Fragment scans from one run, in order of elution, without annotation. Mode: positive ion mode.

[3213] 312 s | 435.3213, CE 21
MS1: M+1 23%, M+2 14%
427.861/0.775; 260.076/0.749; 241.305/0.626; 241.290/0.833; 174.984/0.647; 173.992/0.678; 98.984/0.861; 86.982/0.767; 54.033/0.694; 51.018/1.000

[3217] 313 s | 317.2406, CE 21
299.161/0.460; 285.297/0.394; 184.151/0.276; 143.117/0.297; 102.128/1.000; 73.902/0.281

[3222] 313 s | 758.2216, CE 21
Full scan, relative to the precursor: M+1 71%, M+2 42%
758.221/1.000; 646.023/0.028; 503.107/0.087; 479.376/0.026; 429.088/0.126; 415.036/0.140; 414.882/0.028; 359.028/0.110; 355.071/0.140; 341.017/0.036; 299.061/0.261; 281.051/0.135; 239.094/0.057; 225.043/0.037; 221.084/0.065; 184.073/0.040; 149.045/0.078; 109.113/0.027

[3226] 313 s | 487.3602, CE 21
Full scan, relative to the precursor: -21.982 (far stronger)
487.360/1.000; 257.067/0.048; 173.154/0.043; 55.940/0.044

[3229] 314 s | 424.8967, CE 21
424.897/0.503; 288.921/0.224; 239.149/0.268; 203.086/0.581; 158.964/1.000; 106.048/0.115; 90.977/0.117; 64.977/0.211

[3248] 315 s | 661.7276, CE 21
526.288/1.000; 374.055/0.457; 353.176/0.520; 328.189/0.895; 304.854/0.579; 299.148/0.523; 289.093/0.566; 202.066/0.931; 201.113/0.519; 173.081/0.510; 141.919/0.480; 104.014/0.515; 82.004/0.456

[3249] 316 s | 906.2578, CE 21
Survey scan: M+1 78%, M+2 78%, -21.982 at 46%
906.257/1.000; 704.843/0.162; 429.089/0.427; 359.029/0.169; 355.071/0.314; 310.809/0.181; 191.228/0.161; 176.064/0.175

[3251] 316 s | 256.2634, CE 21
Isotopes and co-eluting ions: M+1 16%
256.263/1.000; 194.009/0.006

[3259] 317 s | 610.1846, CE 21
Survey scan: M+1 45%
610.184/1.000; 468.215/0.116; 355.070/0.849; 304.958/0.097; 299.062/0.186; 292.735/0.098; 285.009/0.122; 281.052/0.154; 221.084/0.189; 203.085/0.648; 174.924/0.103; 65.056/0.112

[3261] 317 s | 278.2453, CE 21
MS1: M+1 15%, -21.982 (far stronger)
278.245/1.000; 167.034/0.091; 149.023/0.217; 80.948/0.019; 57.070/0.017

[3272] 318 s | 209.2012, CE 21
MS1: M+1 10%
209.201/1.000; 181.044/0.005; 149.023/0.032

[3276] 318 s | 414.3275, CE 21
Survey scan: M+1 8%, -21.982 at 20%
414.327/1.000; 302.145/0.025; 301.142/0.011; 203.086/0.012; 80.948/0.005

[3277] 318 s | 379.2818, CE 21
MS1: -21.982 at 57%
379.282/1.000; 337.973/0.034; 120.839/0.025; 82.876/0.029

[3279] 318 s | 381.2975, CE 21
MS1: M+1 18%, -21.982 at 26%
381.298/1.000; 236.199/0.032; 218.820/0.027; 72.027/0.028

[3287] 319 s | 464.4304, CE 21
464.430/0.036; 74.096/1.000; 57.070/0.028

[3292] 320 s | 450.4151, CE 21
450.416/0.087; 391.284/0.040; 149.023/0.032; 60.081/1.000

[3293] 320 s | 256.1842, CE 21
256.184/1.000; 194.009/0.079; 88.076/0.110

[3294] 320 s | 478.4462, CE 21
478.446/0.050; 88.112/1.000; 71.086/0.048

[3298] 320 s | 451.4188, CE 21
451.418/0.089; 392.289/0.038; 149.023/0.037; 61.084/0.121; 60.081/1.000

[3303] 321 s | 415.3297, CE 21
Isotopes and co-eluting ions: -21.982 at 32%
415.330/1.000; 187.906/0.011; 154.026/0.009; 130.033/0.010; 119.085/0.025; 80.948/0.041; 69.915/0.011

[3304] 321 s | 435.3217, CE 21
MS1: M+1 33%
206.255/0.961; 124.030/0.921; 79.948/1.000; 65.898/0.885

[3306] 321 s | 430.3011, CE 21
430.300/1.000; 360.029/0.144; 342.019/0.101; 311.295/0.217; 208.953/0.088; 199.920/0.071; 158.964/0.854; 143.845/0.078; 62.987/0.079

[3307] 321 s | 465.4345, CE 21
465.434/0.041; 334.931/0.028; 320.857/0.027; 294.315/0.052; 261.894/0.025; 174.910/0.025; 75.102/0.036; 75.100/0.159; 74.096/1.000

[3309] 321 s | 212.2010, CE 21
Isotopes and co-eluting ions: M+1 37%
212.201/1.000; 170.154/0.024; 154.159/0.042; 152.144/0.021; 140.143/0.248; 118.144/0.013; 112.112/0.039; 100.112/0.014; 86.893/0.014; 86.096/0.041; 85.919/0.013; 72.081/0.035

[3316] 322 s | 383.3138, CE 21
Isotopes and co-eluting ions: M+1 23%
383.313/1.000; 354.371/0.013; 203.085/0.053; 201.069/0.016; 165.134/0.010; 113.126/0.011

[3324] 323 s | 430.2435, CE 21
430.244/1.000; 360.029/0.075; 311.295/0.205; 158.964/0.688; 98.984/0.098; 90.028/0.056; 87.942/0.061; 60.081/0.093

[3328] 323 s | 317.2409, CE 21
285.299/0.227; 205.220/0.176; 102.128/1.000

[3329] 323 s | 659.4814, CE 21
659.481/1.000; 650.966/0.148; 547.736/0.118; 383.473/0.106; 336.712/0.099; 241.054/0.114; 233.020/0.102; 177.113/0.189; 175.172/0.100; 172.972/0.108

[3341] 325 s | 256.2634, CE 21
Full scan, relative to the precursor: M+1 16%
256.263/1.000; 194.009/0.007

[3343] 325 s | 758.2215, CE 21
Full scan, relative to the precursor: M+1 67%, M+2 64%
758.221/1.000; 509.041/0.029; 503.107/0.132; 429.088/0.147; 415.037/0.150; 359.029/0.140; 355.070/0.073; 341.017/0.064; 322.329/0.029; 299.062/0.274; 281.051/0.170; 239.095/0.062; 225.043/0.062; 221.084/0.073; 184.073/0.087; 166.210/0.026; 149.045/0.080; 83.119/0.026

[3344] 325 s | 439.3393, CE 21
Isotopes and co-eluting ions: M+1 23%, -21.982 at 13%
439.339/1.000; 203.085/0.019

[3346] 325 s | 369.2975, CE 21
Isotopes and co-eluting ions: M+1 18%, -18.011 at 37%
369.298/1.000; 356.745/0.015; 328.373/0.015; 243.079/0.015; 150.891/0.018

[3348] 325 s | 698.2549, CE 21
698.255/1.000; 553.542/0.190; 369.123/0.246; 299.061/0.241; 295.104/0.245; 239.095/0.369; 221.084/0.385; 88.112/0.206

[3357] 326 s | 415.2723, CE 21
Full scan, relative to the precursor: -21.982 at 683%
415.273/1.000; 303.147/0.052; 302.144/0.054; 259.105/0.032; 180.221/0.030; 119.085/0.096; 107.934/0.029; 80.948/0.091; 60.081/0.044

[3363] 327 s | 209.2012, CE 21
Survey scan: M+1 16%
209.201/1.000; 149.023/0.049

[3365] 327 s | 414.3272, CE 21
414.322/1.000; 302.145/0.326; 301.141/0.188; 242.822/0.034; 189.016/0.061; 171.006/0.054; 102.128/0.037; 80.948/0.059

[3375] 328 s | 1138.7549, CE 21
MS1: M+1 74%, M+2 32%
1138.754/1.000; 899.599/0.025; 843.540/0.091; 841.419/0.022; 788.483/0.026; 787.480/0.117; 785.348/0.081; 731.414/0.274; 729.290/0.172; 711.278/0.047; 676.355/0.029; 675.352/0.278; 675.285/0.027; 619.289/0.213; 563.227/0.354; 471.236/0.022; 415.174/0.026; 219.174/0.049

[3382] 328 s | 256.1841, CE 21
256.184/1.000; 194.009/0.070

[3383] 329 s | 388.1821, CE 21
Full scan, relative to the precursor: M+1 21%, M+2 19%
312.101/0.839; 283.262/1.000; 149.023/0.850; 119.011/0.437; 112.093/0.473; 69.070/0.509

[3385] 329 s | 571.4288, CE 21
571.424/1.000; 562.914/0.152; 562.195/0.081; 221.138/0.100; 205.886/0.070; 133.086/0.221; 131.839/0.097

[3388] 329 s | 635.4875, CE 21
635.491/1.000; 626.978/0.166; 300.334/0.079; 222.846/0.080; 173.154/0.322

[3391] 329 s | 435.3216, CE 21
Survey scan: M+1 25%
435.326/0.710; 418.146/0.069; 387.114/0.099; 386.117/0.288; 242.973/0.048; 240.838/0.040; 239.076/0.172; 238.080/1.000; 237.079/0.915; 194.984/0.049; 182.069/0.047; 181.071/0.079; 163.061/0.101; 60.889/0.048; 50.929/0.045

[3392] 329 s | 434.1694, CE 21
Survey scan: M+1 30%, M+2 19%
434.170/0.103; 385.117/0.190; 237.079/1.000; 181.071/0.030; 163.061/0.063

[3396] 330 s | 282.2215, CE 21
282.222/1.000; 236.818/0.019

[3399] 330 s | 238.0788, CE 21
238.080/1.000; 132.089/0.067; 131.085/0.048; 119.905/0.018; 72.093/0.017; 50.910/0.019

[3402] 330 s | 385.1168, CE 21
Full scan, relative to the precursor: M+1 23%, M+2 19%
385.117/0.982; 339.345/0.027; 338.342/0.063; 299.062/0.262; 297.046/0.027; 281.051/0.133; 237.079/0.047; 181.071/0.696; 163.061/1.000; 149.045/0.041

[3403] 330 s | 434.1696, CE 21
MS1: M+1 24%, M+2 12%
386.118/0.359; 296.997/0.031; 239.076/0.038; 238.080/1.000; 237.079/0.924; 224.048/0.026; 181.071/0.048; 163.061/0.050; 152.894/0.033; 55.959/0.025

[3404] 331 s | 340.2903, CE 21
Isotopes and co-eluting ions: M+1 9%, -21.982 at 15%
340.290/1.000; 195.778/0.005

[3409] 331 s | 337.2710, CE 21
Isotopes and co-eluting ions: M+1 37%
337.272/1.000; 270.032/0.021; 256.264/0.048; 232.952/0.018; 129.082/0.019; 119.086/0.019; 62.026/0.019

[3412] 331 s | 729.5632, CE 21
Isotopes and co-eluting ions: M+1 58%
697.455/0.022; 413.266/1.000; 385.838/0.025; 361.998/0.028; 339.287/0.056; 301.141/0.033; 262.010/0.022; 154.201/0.022

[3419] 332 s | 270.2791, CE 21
270.279/1.000; 176.961/0.049; 52.989/0.048

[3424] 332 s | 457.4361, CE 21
457.436/0.280; 434.810/0.171; 427.960/0.170; 415.754/0.231; 406.680/0.188; 392.152/0.186; 384.345/0.224; 338.340/0.226; 324.678/0.171; 118.910/0.183; 90.922/0.182; 74.096/1.000; 65.061/0.175

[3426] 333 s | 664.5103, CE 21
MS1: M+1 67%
664.515/1.000; 655.998/0.156; 608.394/0.124; 593.865/0.086; 570.556/0.086; 552.330/0.136; 233.173/0.097; 231.194/0.080; 223.007/0.084; 203.085/0.394; 184.073/0.112; 173.154/0.274; 154.015/0.075

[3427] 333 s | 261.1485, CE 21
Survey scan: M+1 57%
261.147/0.916; 230.839/1.000; 185.848/0.904; 138.970/0.843; 57.991/0.772

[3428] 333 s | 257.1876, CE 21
257.188/1.000; 195.013/0.054

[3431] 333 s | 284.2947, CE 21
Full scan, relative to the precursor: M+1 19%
284.295/1.000

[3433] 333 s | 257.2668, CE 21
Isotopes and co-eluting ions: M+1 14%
257.267/1.000; 196.005/0.006; 195.013/0.008; 102.091/0.005; 88.076/0.006

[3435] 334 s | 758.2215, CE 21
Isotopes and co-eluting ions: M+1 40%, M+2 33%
504.108/0.372; 435.372/0.225; 430.090/0.374; 429.087/0.240; 416.038/0.343; 415.038/0.348; 359.029/0.542; 356.070/0.351; 355.071/0.327; 342.018/0.247; 300.062/0.679; 299.062/1.000; 282.052/0.207; 281.051/0.654; 239.096/0.290; 225.043/0.330; 184.074/0.792; 149.045/0.518

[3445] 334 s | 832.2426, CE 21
832.240/1.000; 447.040/0.062; 359.029/0.060; 355.070/0.448; 341.020/0.054; 299.062/0.164; 286.158/0.051; 281.052/0.072; 239.096/0.065; 221.085/0.086; 202.089/0.089; 184.073/0.072; 175.918/0.052; 99.012/0.052; 88.921/0.049

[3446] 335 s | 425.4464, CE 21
408.003/0.171; 321.395/0.199; 158.964/1.000; 75.002/0.198

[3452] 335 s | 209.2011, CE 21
209.201/1.000; 167.034/0.012; 149.023/0.104

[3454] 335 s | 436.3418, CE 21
424.733/0.693; 391.285/1.000; 239.076/0.918; 237.079/0.939; 184.073/0.783; 106.851/0.673; 69.061/0.787

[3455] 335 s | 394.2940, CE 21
394.300/0.919; 348.836/0.447; 327.995/0.462; 287.178/0.456; 192.792/0.427; 151.029/0.687; 150.027/1.000; 149.023/0.610; 114.030/0.384; 92.982/0.397; 71.086/0.814; 57.070/0.582; 53.936/0.473

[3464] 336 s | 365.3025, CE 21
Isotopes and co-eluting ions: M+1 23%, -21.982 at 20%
365.302/1.000

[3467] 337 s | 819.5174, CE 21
735.649/0.838; 429.239/1.000; 307.050/0.830; 301.576/0.750; 215.481/0.927; 124.682/0.850; 104.427/0.612; 103.463/0.715; 101.783/0.650

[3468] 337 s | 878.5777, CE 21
878.578/1.000; 834.469/0.079; 794.226/0.089; 749.425/0.114; 731.414/0.207; 722.711/0.084; 675.354/0.113; 619.289/0.084; 583.364/0.087; 581.237/0.209; 563.226/0.082; 527.300/0.512; 471.238/0.363; 415.175/0.409; 227.974/0.109; 192.179/0.076; 184.074/0.089; 152.034/0.076

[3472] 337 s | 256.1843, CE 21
256.184/1.000; 194.009/0.067; 88.076/0.024

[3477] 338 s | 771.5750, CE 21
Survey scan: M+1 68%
414.272/0.031; 413.266/1.000; 381.298/0.044; 301.141/0.036; 259.945/0.021; 184.073/0.039; 137.001/0.024; 113.017/0.022

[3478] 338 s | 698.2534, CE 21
698.256/1.000; 414.271/0.159; 369.124/0.186; 323.915/0.149; 299.062/0.164; 295.103/0.379; 240.003/0.115; 239.095/0.234; 236.050/0.122; 225.044/0.217; 221.085/0.292; 184.073/0.421; 99.110/0.137; 99.076/0.159

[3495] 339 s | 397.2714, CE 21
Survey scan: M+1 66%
397.270/1.000; 335.754/0.096; 162.903/0.094; 155.172/0.104; 98.869/0.087; 70.968/0.089

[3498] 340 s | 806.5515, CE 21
806.554/0.149; 719.454/0.051; 416.275/0.428; 415.273/0.892; 414.270/1.000; 413.266/0.472; 272.777/0.049; 254.797/0.037; 184.074/0.078

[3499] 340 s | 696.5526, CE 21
626.440/0.144; 413.266/1.000; 338.239/0.149; 249.144/0.162; 213.114/0.156; 184.073/0.801; 158.964/0.288; 149.932/0.149; 80.051/0.133

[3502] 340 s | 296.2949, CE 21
296.295/1.000; 208.189/0.020; 207.186/0.703; 202.066/0.022; 125.107/0.326; 90.977/0.019; 83.085/0.031; 79.921/0.019; 55.894/0.017

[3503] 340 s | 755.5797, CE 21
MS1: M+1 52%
602.792/0.149; 503.108/0.466; 429.090/0.438; 415.273/0.205; 415.037/0.405; 414.270/0.253; 413.266/0.216; 359.029/0.304; 355.070/0.550; 341.019/0.263; 299.061/1.000; 281.051/0.249; 239.094/0.205; 225.042/0.176; 221.085/0.290; 198.107/0.159; 184.074/0.204; 149.045/0.265

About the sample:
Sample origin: Homo sapiens; human cytomegalovirus
Instrument: Thermo Orbitrap Exploris 240
Preparation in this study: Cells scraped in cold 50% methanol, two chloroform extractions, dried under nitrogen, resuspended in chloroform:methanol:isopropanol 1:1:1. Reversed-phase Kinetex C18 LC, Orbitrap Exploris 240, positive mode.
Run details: time: 72 hours post infection; strain: primary human foreskin fibroblasts (HFF); treatment: HCMV infection with vehicle (water); material: cultured primary fibroblast cells; method: positive mode, reversed phase C18
Dataset: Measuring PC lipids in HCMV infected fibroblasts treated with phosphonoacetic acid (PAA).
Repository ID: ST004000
